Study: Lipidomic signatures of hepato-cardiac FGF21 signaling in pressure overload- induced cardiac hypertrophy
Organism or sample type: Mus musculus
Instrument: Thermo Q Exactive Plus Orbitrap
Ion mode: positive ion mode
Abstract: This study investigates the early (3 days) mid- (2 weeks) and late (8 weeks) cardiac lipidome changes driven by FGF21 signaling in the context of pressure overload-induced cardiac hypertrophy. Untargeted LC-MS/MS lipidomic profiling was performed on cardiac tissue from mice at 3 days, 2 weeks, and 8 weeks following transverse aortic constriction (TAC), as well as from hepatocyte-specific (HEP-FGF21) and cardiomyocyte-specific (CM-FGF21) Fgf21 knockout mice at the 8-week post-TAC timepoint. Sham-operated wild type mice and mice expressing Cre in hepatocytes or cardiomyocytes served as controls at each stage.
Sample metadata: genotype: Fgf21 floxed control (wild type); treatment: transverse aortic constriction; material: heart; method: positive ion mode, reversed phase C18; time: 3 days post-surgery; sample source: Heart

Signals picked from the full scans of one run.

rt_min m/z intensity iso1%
6.62 169.170 1.5e6 -
6.62 659.491 1.2e6 86
6.62 1317.975 2.7e5 68
6.62 661.528 2.2e5 37
6.62 890.615 2.2e5 43
6.62 792.715 2.1e5 73
6.62 178.122 1.7e5 -
6.62 702.507 1.2e5 -
6.62 195.138 9.1e4 -
6.64 793.592 9.6e5 -
6.64 439.996 7.4e5 63
6.64 858.523 7.3e5 49
6.64 911.574 4.3e5 -
6.64 791.709 1.5e5 -
6.64 438.378 1.4e5 -
6.64 865.604 1.0e5 -
6.64 486.355 9.5e4 -
6.64 637.460 9.2e4 -
6.64 788.559 8.5e4 -
6.64 556.441 7.0e4 -
6.65 865.625 6.8e5 -
6.65 536.165 3.2e5 34
6.65 850.604 3.0e5 -
6.65 184.181 2.0e5 -
6.65 747.542 7.5e4 -
6.65 388.211 7.1e4 -
6.65 153.091 6.9e4 -
6.67 171.185 9.8e5 -
6.67 804.592 7.0e5 -
6.67 186.058 4.8e5 -
6.67 790.606 4.5e5 56
6.67 830.550 3.6e5 -
6.67 754.536 3.5e5 35
6.67 240.243 1.9e5 -
6.67 862.558 1.9e5 -
6.67 484.384 1.6e5 -
6.67 371.315 1.4e5 -
6.67 776.521 1.0e5 -
6.67 360.237 9.6e4 -
6.67 270.315 8.5e4 -
6.67 332.206 7.8e4 -
6.67 404.264 7.8e4 -
6.67 209.117 7.4e4 -
6.67 376.232 7.2e4 -
6.67 940.682 7.1e4 -
6.67 430.389 6.8e4 -
6.67 348.237 6.5e4 -
6.70 909.545 5.9e5 48
6.70 752.559 5.0e5 -
6.70 1465.100 2.5e5 57
6.70 912.579 2.4e5 -
6.70 239.148 2.0e5 -
6.70 769.584 1.5e5 -
6.70 741.562 1.5e5 -
6.70 162.076 1.4e5 -
6.70 228.195 1.2e5 -
6.70 196.133 1.0e5 -
6.70 362.216 9.2e4 -
6.70 460.268 9.1e4 -
6.70 634.540 9.1e4 -
6.70 290.268 8.8e4 -
6.72 932.621 1.4e6 48
6.72 818.604 1.0e6 43
6.72 884.615 6.4e5 40
6.72 946.637 6.0e5 60
6.72 988.684 5.3e5 56
6.72 974.668 4.1e5 -
6.72 361.273 2.7e5 -
6.72 774.580 2.6e5 41
6.72 424.487 2.3e5 -
6.72 797.586 2.2e5 -
6.72 238.227 1.8e5 -
6.72 880.590 1.5e5 -
6.72 716.559 1.3e5 -
6.72 227.127 1.1e5 -
6.74 341.304 9.9e5 17
6.74 1496.065 7.8e5 78
6.74 645.545 6.8e5 43
6.74 583.324 4.1e5 -
6.74 805.594 3.7e5 -
6.74 872.680 3.4e5 -
6.74 603.292 3.2e5 -
6.74 838.530 3.0e5 -
6.74 755.606 2.8e5 -
6.74 740.558 1.9e5 -
6.74 415.211 1.9e5 -
6.74 388.253 1.4e5 -
6.74 779.542 1.3e5 -
6.78 840.621 1.4e6 64
6.78 624.475 4.0e5 59
6.78 605.097 3.3e5 -
6.78 198.607 1.1e5 -
6.81 930.605 1.7e6 52
6.81 851.625 1.7e6 45
6.81 865.641 1.1e6 67
6.81 840.574 7.9e5 44
6.81 798.539 6.5e5 43
6.81 913.578 6.2e5 55
6.81 193.494 4.3e5 -
6.81 781.846 4.1e5 -
